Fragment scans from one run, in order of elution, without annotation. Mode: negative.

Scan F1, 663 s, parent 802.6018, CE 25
productMz = [742.5697,715.5332,701.5170,451.2822,433.2720,419.2584,417.2451,327.2342,297.2804,293.2496,283.2695,281.2493,279.2346,267.2344,255.2341,253.2174,152.9953,78.9581]
y = [0.722,0.865,0.155,0.143,0.396,0.293,0.134,0.544,0.798,0.356,0.487,1.000,0.904,0.446,0.278,0.507,0.783,0.310]

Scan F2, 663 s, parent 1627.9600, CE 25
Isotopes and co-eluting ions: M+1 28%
productMz = [1189.9766,967.0917,844.2507,774.7368,301.9042,291.0941,290.0900,216.5592,113.0243,94.3937,87.0079]
y = [0.123,0.116,0.122,0.110,0.342,0.175,1.000,0.114,0.149,0.098,0.788]

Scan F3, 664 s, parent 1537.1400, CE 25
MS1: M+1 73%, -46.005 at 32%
productMz = [793.5573,792.5561,759.5710,743.5499,742.5523,703.5458,702.5451,330.2547,329.2489,304.2376,303.2333,284.2684,283.2657,282.2527,281.2494,256.2373,255.2343,170.0907]
y = [0.290,0.289,0.141,0.170,0.089,0.129,0.135,0.197,0.494,0.132,0.391,0.162,0.388,0.207,1.000,0.121,0.502,0.099]

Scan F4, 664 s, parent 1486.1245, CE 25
productMz = [742.5426,478.2966,460.2852,282.2523,281.2496,253.2177,196.0376,140.0115]
y = [0.320,0.038,0.010,0.017,1.000,0.012,0.011,0.019]

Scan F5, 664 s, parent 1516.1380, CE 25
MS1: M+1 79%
productMz = [1394.7996,743.5621,742.5432,729.9484,478.2977,390.1671,331.2692,291.1104,282.2521,281.2497,253.2187,196.0387,186.3423,140.0117,125.6896,117.5363,103.0478,89.0487]
y = [0.016,0.016,0.298,0.015,0.038,0.013,0.026,0.015,0.032,1.000,0.023,0.013,0.014,0.023,0.013,0.014,0.013,0.012]

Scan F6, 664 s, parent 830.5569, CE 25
productMz = [770.5739,508.3421,506.3279,488.3179,357.2813,309.2795,307.2655,283.2658,281.2497,279.2341,255.2339,253.2187,224.0703,168.0429,112.9850]
y = [0.385,0.017,0.038,0.013,0.029,0.018,0.159,0.076,1.000,0.270,0.085,0.045,0.018,0.030,0.071]

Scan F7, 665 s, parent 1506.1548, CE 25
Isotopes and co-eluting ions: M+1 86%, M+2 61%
productMz = [1390.7314,788.5847,762.5631,728.5640,702.5466,464.3185,446.3091,441.7519,357.3407,329.2478,281.2497,255.2338,95.1883,89.4043]
y = [0.034,0.048,0.033,0.733,0.558,0.142,0.060,0.032,0.037,0.041,0.912,1.000,0.025,0.028]

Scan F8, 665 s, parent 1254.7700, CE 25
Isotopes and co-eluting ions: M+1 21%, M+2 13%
productMz = [1254.7742,816.9151,419.8531,215.3796,184.6440,112.2913]
y = [1.000,0.075,0.072,0.077,0.075,0.068]

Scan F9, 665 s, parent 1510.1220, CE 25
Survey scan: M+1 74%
productMz = [1312.6635,766.5426,742.5435,729.5643,728.5716,493.2181,480.3108,331.2632,325.7735,303.2340,283.2654,282.2524,281.2495,259.2444,255.2315,196.0397,140.0113,98.5209]
y = [0.037,0.529,0.064,0.033,0.033,0.035,0.107,0.053,0.040,1.000,0.437,0.072,0.325,0.078,0.148,0.034,0.049,0.033]

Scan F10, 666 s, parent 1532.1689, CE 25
productMz = [788.5762,729.5665,728.5635,701.5132,464.3161,446.3056,419.2589,283.2646,282.2534,281.2496,255.2339,253.2183,78.9583]
y = [0.039,0.028,0.761,0.014,0.075,0.027,0.014,0.012,0.012,1.000,0.110,0.035,0.012]

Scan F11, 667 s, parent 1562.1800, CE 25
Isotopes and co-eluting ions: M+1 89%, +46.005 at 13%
productMz = [788.5685,758.5732,731.5748,729.5629,728.5618,628.3314,464.3180,331.2669,327.2338,303.2339,295.2653,283.2655,282.2545,281.2495,269.2493,267.2341,255.2340,253.2187]
y = [0.025,0.404,0.017,0.017,0.464,0.016,0.044,0.025,0.018,0.021,0.111,0.049,0.032,1.000,0.099,0.062,0.159,0.029]

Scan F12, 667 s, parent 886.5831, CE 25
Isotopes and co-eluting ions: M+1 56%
productMz = [800.2994,407.7494,307.0405,301.8994,287.8308,250.1612,193.8302,154.9110,112.9850]
y = [0.037,0.043,0.038,0.096,0.041,0.041,0.040,0.037,1.000]

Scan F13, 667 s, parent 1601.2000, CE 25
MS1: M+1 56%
productMz = [841.8578,797.5851,796.5923,729.5678,728.5598,307.2640,306.2543,305.2495,290.0891,283.2654,282.2537,281.2498,255.2334,252.5583,138.8717,119.7169,112.9849,87.0078]
y = [0.092,0.276,0.265,0.277,0.355,0.107,0.098,0.400,0.358,0.154,0.210,1.000,0.128,0.083,0.097,0.103,0.835,0.171]

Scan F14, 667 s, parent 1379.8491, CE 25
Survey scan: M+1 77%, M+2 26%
productMz = [1333.8352,1094.9924,932.1020,689.5965,591.6231,513.8071,304.2946,226.8250,217.1694,161.0453,113.0238,101.0239]
y = [0.913,0.440,0.463,0.427,0.452,0.489,0.416,0.418,0.455,0.939,1.000,0.776]

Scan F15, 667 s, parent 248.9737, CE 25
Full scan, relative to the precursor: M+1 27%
productMz = [248.9740]
y = [1.000]

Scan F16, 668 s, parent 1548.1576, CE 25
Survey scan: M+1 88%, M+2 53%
productMz = [974.8505,775.5533,774.5485,757.9108,744.5576,728.5615,464.3182,446.3080,327.2344,306.1990,283.2440,281.2495,255.2337,220.9816,196.0612,101.8643,84.2080,78.9580]
y = [0.039,0.051,0.693,0.044,0.121,0.164,0.301,0.052,1.000,0.045,0.397,0.328,0.105,0.040,0.037,0.035,0.037,0.055]

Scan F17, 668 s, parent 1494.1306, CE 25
productMz = [775.5541,774.5458,750.5439,694.2598,482.3897,480.6553,464.3142,331.2655,328.2383,327.2344,315.0142,305.2495,283.2448,281.2499,229.1960,124.1359,78.9583]
y = [0.096,0.882,0.290,0.060,0.062,0.060,0.250,0.746,0.096,1.000,0.063,0.143,0.400,0.075,0.085,0.048,0.061]

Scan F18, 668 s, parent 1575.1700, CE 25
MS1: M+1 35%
productMz = [1240.3990,776.7330,775.5482,774.5494,771.5845,464.3116,328.2382,327.2345,283.2441,282.2531,281.2495,180.1904,164.3366,153.4178,136.9225,128.9119,87.6414,78.8786]
y = [0.115,0.113,0.477,0.361,0.129,0.245,0.286,1.000,0.348,0.167,0.882,0.106,0.113,0.118,0.106,0.101,0.101,0.092]

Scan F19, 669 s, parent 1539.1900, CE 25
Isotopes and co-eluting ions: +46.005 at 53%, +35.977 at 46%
productMz = [1183.4319,1102.3927,759.5758,758.5723,731.5631,705.5672,704.5605,295.2642,283.2656,282.2538,281.2493,279.2340,269.2493,267.2340,256.2363,255.2336,206.5376,83.2653]
y = [0.113,0.121,0.383,0.424,0.141,0.403,0.329,0.165,0.129,0.187,0.778,0.157,0.233,0.164,0.193,1.000,0.118,0.118]

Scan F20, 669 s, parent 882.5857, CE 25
productMz = [822.6047,679.2918,603.7344,534.3587,359.2968,335.2963,333.2825,309.2812,305.2496,281.2499,279.2357,255.2336,168.0428,112.9849]
y = [0.774,0.033,0.030,0.042,0.459,0.030,0.144,0.351,1.000,0.290,0.076,0.583,0.077,0.599]

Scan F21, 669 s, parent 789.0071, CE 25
productMz = [729.5670,728.5632,465.3184,464.3171,446.3071,301.9474,282.2531,281.2496,255.2341,253.2181,224.0701,168.0426,78.9580]
y = [0.124,0.210,0.016,0.066,0.026,0.018,0.157,1.000,0.065,0.055,0.014,0.017,0.011]

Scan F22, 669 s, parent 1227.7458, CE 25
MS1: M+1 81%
productMz = [1227.7549,876.1346,875.9089,709.5598,667.2062,395.7756,301.9468,294.7463,282.8301,167.1284,91.0176]
y = [1.000,0.150,0.146,0.146,0.141,0.135,0.237,0.141,0.137,0.126,0.156]

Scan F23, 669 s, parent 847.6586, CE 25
productMz = [787.6231,357.1151,330.0350,309.1958,297.2720,296.2678,295.2657,284.2583,283.2559,282.2535,281.2493,269.2403,268.2381,267.2356,168.0432]
y = [1.000,0.071,0.055,0.062,0.135,0.276,0.222,0.065,0.285,0.607,0.411,0.061,0.133,0.096,0.267]

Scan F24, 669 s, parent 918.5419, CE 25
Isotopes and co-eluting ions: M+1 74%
productMz = [871.8431,176.8590,174.9561,146.9618,128.8987,105.1034]
y = [0.106,0.100,1.000,0.257,0.110,0.096]

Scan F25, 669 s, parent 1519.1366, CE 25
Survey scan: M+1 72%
productMz = [775.5513,774.5475,743.5461,742.5491,465.3198,464.3174,446.3052,328.2378,327.2343,284.2466,283.2426,282.2534,281.2504,280.2378,279.2339,229.1965,140.0116,78.9582]
y = [0.531,0.511,0.062,0.053,0.084,0.280,0.072,0.299,1.000,0.125,0.378,0.045,0.126,0.066,0.136,0.065,0.042,0.040]

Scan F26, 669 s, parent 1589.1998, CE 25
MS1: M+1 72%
productMz = [785.5918,784.5887,775.5471,774.5529,759.5765,758.5760,755.5829,754.5813,729.5657,728.5626,681.8965,464.3171,327.2352,301.9746,295.2651,282.2532,281.2497,267.2335]
y = [0.185,0.165,0.087,0.062,0.110,0.128,0.165,0.128,0.073,0.151,0.047,0.049,0.058,0.055,0.124,0.230,1.000,0.081]

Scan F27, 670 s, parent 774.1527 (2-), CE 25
productMz = [464.3166,446.3057,327.2343,283.2442,249.1872,229.1964,196.0383,191.1805,177.1647,140.0116]
y = [0.287,0.069,1.000,0.413,0.011,0.062,0.014,0.016,0.011,0.027]

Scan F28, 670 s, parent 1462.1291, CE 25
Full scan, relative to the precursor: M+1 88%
productMz = [1124.9908,742.5433,716.5271,301.9636,301.9509,283.2651,282.2520,281.2499,279.2339,265.0482,255.2335,253.2171,160.0294,140.0107,96.0776,78.9583,76.0713]
y = [0.056,0.581,0.199,0.057,0.082,0.354,0.057,0.939,1.000,0.049,0.153,0.223,0.052,0.075,0.048,0.054,0.049]

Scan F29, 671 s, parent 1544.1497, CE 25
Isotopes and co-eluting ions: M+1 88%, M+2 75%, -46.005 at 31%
productMz = [1080.2212,775.5476,774.5493,768.5616,742.5310,626.7742,512.9051,464.3165,446.3070,438.8280,327.2344,283.2435,281.2481,279.2337,229.1963,178.5207,140.0108,78.9581]
y = [0.037,0.041,0.722,0.054,0.035,0.033,0.036,0.250,0.057,0.034,1.000,0.379,0.098,0.097,0.057,0.039,0.032,0.046]

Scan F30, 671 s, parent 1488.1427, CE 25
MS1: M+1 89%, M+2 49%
productMz = [768.5575,744.5541,743.5483,742.6851,742.5425,480.3098,307.2672,301.9039,284.2694,283.2659,282.2542,281.2823,281.2495,280.2374,279.2338,255.2355,140.0109,78.9584]
y = [0.064,0.046,0.079,0.042,0.605,0.038,0.081,0.056,0.032,0.312,0.070,0.039,0.643,0.066,1.000,0.033,0.033,0.023]

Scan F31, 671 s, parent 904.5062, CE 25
productMz = [582.3196,548.2683,457.1930,419.2603,327.2353,322.2851,321.2820,308.7102,301.9508,284.2692,283.2652,274.7932,241.0121,223.9642,164.9254,158.9781,152.9960,130.9825]
y = [0.212,1.000,0.425,0.158,0.293,0.356,0.373,0.151,0.183,0.195,0.376,0.157,0.735,0.281,0.154,0.408,0.172,0.161]

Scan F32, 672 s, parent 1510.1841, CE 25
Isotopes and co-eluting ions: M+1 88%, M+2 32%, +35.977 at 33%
productMz = [1105.7612,1045.7921,764.5874,730.5786,729.5671,720.0793,705.5673,704.5624,572.1158,492.3519,474.3404,466.3338,303.2345,282.2534,281.2495,256.2374,255.2338,135.6043]
y = [0.017,0.018,0.020,0.447,0.018,0.016,0.045,0.427,0.017,0.024,0.016,0.047,0.017,0.028,0.143,0.034,1.000,0.016]

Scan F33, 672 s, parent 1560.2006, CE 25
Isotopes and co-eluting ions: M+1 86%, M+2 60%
productMz = [1325.7991,847.4108,774.5544,756.6058,754.5790,730.5786,530.8519,492.3479,490.3313,466.3362,354.3051,327.2342,282.2528,281.2497,255.2338,239.2087,87.7857]
y = [0.032,0.026,0.044,0.036,0.551,0.495,0.040,0.039,0.060,0.027,0.027,0.042,0.069,1.000,0.551,0.025,0.025]

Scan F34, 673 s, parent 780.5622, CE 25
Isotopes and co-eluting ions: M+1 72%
productMz = [780.5635,730.5800,492.3443,331.2668,319.2690,317.2508,307.2668,305.2502,304.2376,303.2344,297.2818,291.2354,283.2663,281.2491,269.2488,255.2340,182.8886,78.9584]
y = [0.371,0.417,0.069,0.508,0.071,0.091,0.097,0.447,0.174,1.000,0.176,0.082,0.131,0.399,0.096,0.894,0.052,0.057]

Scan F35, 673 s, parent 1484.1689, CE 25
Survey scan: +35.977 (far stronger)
productMz = [1350.6884,1212.1873,912.8897,704.5618,305.2497,301.9004,255.2338]
y = [0.098,0.093,0.097,0.726,0.297,0.186,1.000]

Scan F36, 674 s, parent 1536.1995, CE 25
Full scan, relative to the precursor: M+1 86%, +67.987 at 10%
productMz = [790.6024,731.5824,730.5788,729.5663,728.5626,492.3472,474.3380,466.3330,305.2513,282.2526,281.2496,256.2377,255.2338]
y = [0.042,0.062,1.000,0.022,0.015,0.061,0.023,0.034,0.012,0.036,0.445,0.030,0.842]

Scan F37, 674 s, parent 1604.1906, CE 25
productMz = [1178.3396,731.5862,730.5769,725.4978,305.2507,301.9012,281.2504,277.8815,255.2335,247.0066,219.9242,112.9849,77.0412]
y = [0.051,0.055,0.070,0.049,0.051,0.135,0.101,0.044,0.135,0.041,0.041,1.000,0.038]

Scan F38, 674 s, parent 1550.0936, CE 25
productMz = [1383.6305,1141.5420,804.5659,774.5455,750.5508,744.5617,730.5826,464.3199,331.2669,327.2342,301.9529,283.2462,281.2500,255.2335,224.5244,134.3118,114.2048,81.0074]
y = [0.122,0.120,0.153,0.550,0.178,0.483,0.500,0.240,0.234,0.804,0.224,0.232,1.000,0.659,0.121,0.103,0.104,0.097]

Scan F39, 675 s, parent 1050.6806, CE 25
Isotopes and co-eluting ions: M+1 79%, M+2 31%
productMz = [1050.6807,534.5480,394.8291,301.9041,219.8558,110.1482,96.9590]
y = [1.000,0.015,0.015,0.046,0.017,0.019,0.023]

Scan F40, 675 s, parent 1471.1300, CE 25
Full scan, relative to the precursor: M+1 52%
productMz = [1211.1180,1205.6526,1151.3828,725.5347,724.5350,437.2888,436.2838,418.2693,370.1215,306.2538,305.2496,301.9531,277.2188,193.1284,175.9408]
y = [0.023,0.026,0.023,0.269,0.234,0.039,0.109,0.028,0.024,0.348,1.000,0.036,0.053,0.025,0.023]

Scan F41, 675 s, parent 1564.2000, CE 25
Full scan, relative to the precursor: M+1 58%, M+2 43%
productMz = [784.5895,758.5763,757.5973,756.5946,750.5472,732.5855,731.5817,730.5774,305.2498,295.2671,291.6914,283.2651,282.2527,281.2495,269.2506,267.2346,256.2360,255.2336]
y = [0.084,0.518,0.205,0.103,0.069,0.086,0.154,0.499,0.114,0.127,0.054,0.094,0.288,1.000,0.096,0.089,0.067,0.465]

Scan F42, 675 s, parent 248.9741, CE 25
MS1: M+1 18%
productMz = [248.9740]
y = [1.000]

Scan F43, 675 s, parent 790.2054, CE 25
productMz = [730.5789,492.3477,474.3376,466.3323,448.3216,301.9013,281.2497,255.2338,253.2185]
y = [0.748,0.064,0.026,0.079,0.028,0.018,1.000,0.912,0.026]

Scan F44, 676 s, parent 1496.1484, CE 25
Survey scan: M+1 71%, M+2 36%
productMz = [776.5617,752.6086,750.5490,724.5288,512.1666,462.3017,436.2862,429.8546,357.2826,331.2653,305.2500,303.2334,140.0109,134.8813,101.9911]
y = [0.074,0.039,0.617,0.055,0.039,0.097,0.088,0.042,0.078,0.480,1.000,0.123,0.034,0.041,0.037]

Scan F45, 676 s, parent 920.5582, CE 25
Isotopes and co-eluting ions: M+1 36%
productMz = [884.6287,730.9030,717.3652,583.8033,502.1415,500.0929,301.9072,174.9559,148.8481,146.9605,100.0605]
y = [0.031,0.032,0.035,0.035,0.032,0.031,0.055,1.000,0.030,0.249,0.036]

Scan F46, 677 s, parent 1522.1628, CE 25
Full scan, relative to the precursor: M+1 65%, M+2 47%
productMz = [776.5626,775.5566,774.5520,750.5486,464.3177,436.2852,418.2761,358.2880,357.2814,331.2656,328.2382,327.2328,305.2505,284.2490,283.2451,281.2478,255.2339,78.9582]
y = [0.546,0.088,0.037,0.053,0.021,0.120,0.040,0.023,1.000,0.071,0.038,0.090,0.036,0.038,0.044,0.033,0.023,0.038]

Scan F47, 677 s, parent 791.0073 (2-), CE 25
productMz = [731.5823,730.5785,492.3492,474.3370,466.3325,448.3225,301.9016,282.2531,281.2495,256.2363,255.2337,253.2179]
y = [0.292,0.983,0.028,0.012,0.070,0.021,0.023,0.088,1.000,0.038,0.471,0.036]

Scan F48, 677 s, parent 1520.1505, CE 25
productMz = [871.2318,776.5635,775.5419,774.5485,750.5292,464.3159,446.3077,357.2817,327.2342,305.2498,301.8737,283.2443,281.2497,279.2334,232.4712,229.1955,182.4236,144.0895]
y = [0.050,0.057,0.065,0.843,0.062,0.219,0.074,0.177,1.000,0.092,0.056,0.375,0.095,0.048,0.049,0.065,0.055,0.050]

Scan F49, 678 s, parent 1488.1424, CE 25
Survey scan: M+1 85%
productMz = [1139.6389,742.5415,716.5308,629.2983,339.0708,307.2648,283.2650,281.2497,279.2337,255.2341,140.0117,117.9162]
y = [0.033,0.607,0.037,0.032,0.033,0.186,0.257,1.000,0.706,0.042,0.034,0.026]

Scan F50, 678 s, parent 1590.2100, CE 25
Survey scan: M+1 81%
productMz = [1317.1355,784.5851,776.5617,757.5984,756.6015,730.5770,643.0375,634.8399,426.2866,357.2808,335.9956,321.2812,295.2660,282.2548,281.2499,255.2341,191.4120]
y = [0.076,0.439,0.425,0.142,0.080,0.431,0.066,0.065,0.064,0.455,0.060,0.102,0.178,0.098,1.000,0.231,0.067]

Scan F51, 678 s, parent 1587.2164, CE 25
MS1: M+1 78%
productMz = [781.6056,780.5902,757.5984,756.5895,754.5719,732.5424,731.5849,730.5806,307.2661,304.2353,303.2338,282.2534,281.2500,271.4062,255.2330,139.7658,124.0201,123.1313]
y = [0.372,0.298,0.174,0.258,0.216,0.121,0.125,0.367,0.216,0.127,0.661,0.206,1.000,0.131,0.184,0.110,0.114,0.111]

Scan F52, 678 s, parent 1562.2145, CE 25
productMz = [816.6176,790.5947,757.5999,756.5945,755.5844,754.5759,731.5798,730.5792,492.3496,474.3380,466.3288,282.2536,281.2497,279.2322,255.2339,253.2174,138.6610,113.1077]
y = [0.015,0.036,0.026,0.446,0.027,0.015,0.042,0.453,0.052,0.020,0.018,0.048,1.000,0.014,0.158,0.032,0.012,0.013]

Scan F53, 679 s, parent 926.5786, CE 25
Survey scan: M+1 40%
productMz = [529.5148,333.0017,308.3433,180.9733,114.0581,112.9850]
y = [0.057,0.053,0.057,0.168,0.050,1.000]

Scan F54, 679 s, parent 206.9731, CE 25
productMz = [206.9729,162.9827,118.9925,90.9975]
y = [0.462,1.000,0.126,0.011]

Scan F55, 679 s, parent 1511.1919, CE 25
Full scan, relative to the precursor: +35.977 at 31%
productMz = [1099.5933,731.5860,730.5860,705.5661,704.5597,437.8146,282.2536,281.2512,256.2365,255.2348,245.8112,227.4523,138.4062]
y = [0.246,0.581,0.469,0.512,0.527,0.220,0.326,0.784,0.317,1.000,0.220,0.195,0.219]

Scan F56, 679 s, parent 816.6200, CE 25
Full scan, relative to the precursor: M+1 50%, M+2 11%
productMz = [756.5947,492.3476,474.3378,281.2497]
y = [0.399,0.077,0.029,1.000]

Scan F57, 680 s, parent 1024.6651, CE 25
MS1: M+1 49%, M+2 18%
productMz = [1024.6663,863.0412,468.3185,424.4049,421.7604,321.0320,97.0846]
y = [1.000,0.027,0.030,0.030,0.029,0.028,0.025]

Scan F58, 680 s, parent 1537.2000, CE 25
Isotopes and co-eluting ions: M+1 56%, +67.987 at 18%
productMz = [1434.8242,791.5991,790.6011,776.5584,731.5829,730.5781,704.5681,492.3492,467.3366,466.3340,357.2824,282.2534,281.2496,256.2376,255.2339,253.2171,152.2935,139.2373]
y = [0.016,0.040,0.031,0.018,0.656,0.735,0.019,0.025,0.021,0.063,0.019,0.279,1.000,0.066,0.312,0.075,0.017,0.017]

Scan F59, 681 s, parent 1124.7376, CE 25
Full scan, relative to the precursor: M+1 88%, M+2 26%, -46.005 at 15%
productMz = [1078.7292,1044.6510,984.0322,943.5067,933.8849,754.6236,631.9095,592.5737,263.0783,221.0675,179.0560,161.0451,143.0348,119.0344,113.0240,101.0235,89.0236,87.0080]
y = [0.986,0.104,0.098,0.089,0.103,0.364,0.089,0.341,0.159,0.549,1.000,0.654,0.352,0.244,0.295,0.640,0.774,0.087]

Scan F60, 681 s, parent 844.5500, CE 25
productMz = [784.5897,776.5634,436.2866,357.2815,321.2812,309.2814,307.2634,297.2817,295.2653,293.2500,283.2682,281.2497,279.2343,267.2341,255.2336,253.2177,168.0427,112.9850]
y = [0.799,0.183,0.056,0.502,0.616,0.121,0.091,0.044,0.525,0.199,0.063,1.000,0.147,0.176,0.339,0.045,0.056,0.061]

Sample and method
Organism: Homo sapiens
Instrument: ABI Sciex 6600 TripleTOF
Strain: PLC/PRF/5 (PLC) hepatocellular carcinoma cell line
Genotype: wild type
Material: Cultured cells
Run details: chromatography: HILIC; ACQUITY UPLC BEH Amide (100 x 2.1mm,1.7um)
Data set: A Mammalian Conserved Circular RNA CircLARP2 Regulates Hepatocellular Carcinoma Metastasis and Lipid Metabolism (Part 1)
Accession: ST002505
